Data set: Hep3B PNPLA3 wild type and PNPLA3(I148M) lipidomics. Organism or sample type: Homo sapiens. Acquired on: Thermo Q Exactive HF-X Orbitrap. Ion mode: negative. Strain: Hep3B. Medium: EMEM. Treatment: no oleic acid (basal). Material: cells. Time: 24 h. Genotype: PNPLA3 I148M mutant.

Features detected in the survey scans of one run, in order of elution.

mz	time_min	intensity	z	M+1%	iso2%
249.0341	16.49	3.9e4	-	-	-
500.4389	16.49	3.6e4	-	-	-
668.5772	16.50	8.7e4	1	47	-
685.5442	16.50	6.3e4	-	-	-
942.6880	16.50	6.2e4	-	-	-
796.6687	16.50	5.1e4	-	-	-
852.6931	16.50	4.4e4	1	48	-
874.7004	16.52	2.9e5	1	54	13
898.6998	16.52	1.9e5	1	57	15
248.9485	16.52	4.3e4	-	-	-
632.5995	16.52	4.3e4	-	-	-
748.6034	16.53	9.7e4	-	-	-
1291.8632	16.53	6.5e4	1	77	-
248.9450	16.53	4.8e4	-	-	-
966.6865	16.53	4.0e4	1	59	-
939.6800	16.55	5.6e4	1	63	-
1165.7671	16.56	1.1e5	1	65	27
730.5770	16.58	9.3e4	1	51	-
708.6152	16.58	6.0e4	-	-	-
776.6028	16.58	5.6e4	-	-	-
1466.8802	16.58	4.0e4	-	-	-
1397.8881	16.59	1.8e5	1	84	37
1208.8251	16.59	6.5e4	1	75	-
854.5912	16.59	4.8e4	-	-	-
892.6061	16.59	3.8e4	-	-	-
1611.3735	16.61	4.5e4	1	115	-
786.6021	16.62	2.8e5	1	50	14
624.5940	16.62	1.8e5	1	48	-
212.9645	16.62	4.1e4	-	-	-
1210.8044	16.64	7.1e4	-	-	-
1191.7823	16.64	4.8e4	1	70	-
521.4945	16.64	3.5e4	-	-	-
848.6165	16.65	2.4e5	1	58	-
796.6293	16.65	1.7e5	-	-	-
728.6415	16.65	1.7e5	1	36	-
214.4695	16.65	9.3e4	-	-	-
288.9365	16.65	7.0e4	-	-	-
718.6147	16.65	4.8e4	-	-	-
686.5096	16.65	4.1e4	-	-	-
249.0305	16.65	4.1e4	-	-	-
796.5911	16.65	3.5e4	-	-	-
1018.7420	16.67	3.0e5	1	64	23
654.6052	16.67	9.0e4	1	48	-
314.1122	16.67	5.7e4	-	-	-
895.6647	16.67	5.2e4	-	-	-
588.8981	16.67	5.0e4	-	-	-
1086.7297	16.67	4.9e4	1	71	-
242.9945	16.67	4.7e4	-	-	-
440.4188	16.67	4.7e4	-	-	-
797.6468	16.67	4.5e4	-	-	-
401.0827	16.67	4.1e4	-	-	-
877.7011	16.67	4.1e4	-	-	-
656.8853	16.67	3.6e4	-	-	-
648.4695	16.67	3.6e4	-	-	-
204.9702	16.67	3.5e4	-	-	-
778.6563	16.68	6.7e4	-	-	-
275.0764	16.68	4.8e4	-	-	-
1211.8069	16.68	4.2e4	-	-	-
692.9475	16.68	3.6e4	-	-	-
722.5916	16.70	1.1e5	1	42	-
667.5155	16.70	3.8e4	-	-	-
836.6171	16.71	2.0e5	1	65	20
300.0965	16.71	1.4e5	-	-	-
896.6371	16.71	9.3e4	-	-	-
874.5962	16.71	7.3e4	1	73	-
212.9646	16.71	4.2e4	-	-	-
402.9847	16.71	3.5e4	-	-	-
241.9961	16.73	9.3e4	-	-	-
982.6547	16.73	6.4e4	-	-	-
975.6341	16.73	4.5e4	-	-	-
675.4958	16.73	4.2e4	-	-	-
265.1479	16.73	3.8e4	-	-	-
732.5919	16.73	3.8e4	-	-	-
1030.8723	16.73	3.7e4	-	-	-
400.9091	16.73	3.6e4	-	-	-
858.6243	16.74	1.6e5	1	48	-
991.9029	16.74	1.0e5	1	70	26
778.6390	16.74	6.6e4	-	-	-
1001.8428	16.74	5.5e4	1	99	71
1126.8517	16.74	4.1e4	-	-	-
1008.8995	16.74	3.7e4	-	-	-
1050.6416	16.74	3.6e4	-	-	-
701.5108	16.74	3.6e4	-	-	-
913.6635	16.76	3.2e5	-	-	-
826.6777	16.76	1.6e5	1	49	-
940.6710	16.76	1.5e5	1	65	-
1059.8908	16.76	1.2e5	1	80	-
736.5851	16.76	8.7e4	-	-	-
680.6196	16.76	4.0e4	-	-	-
897.6414	16.76	4.0e4	-	-	-
1182.8095	16.77	1.8e5	1	72	36
785.6525	16.77	1.2e5	1	49	18
758.6078	16.77	9.3e4	-	-	-
915.6703	16.77	5.2e4	-	-	-
1131.7634	16.79	8.4e4	1	70	-
899.6953	16.79	5.4e4	-	-	-
1049.6380	16.79	5.0e4	-	-	-
950.6918	16.80	2.2e5	1	79	23
914.6670	16.82	1.7e5	-	-	-
640.5802	16.82	1.2e5	1	39	33
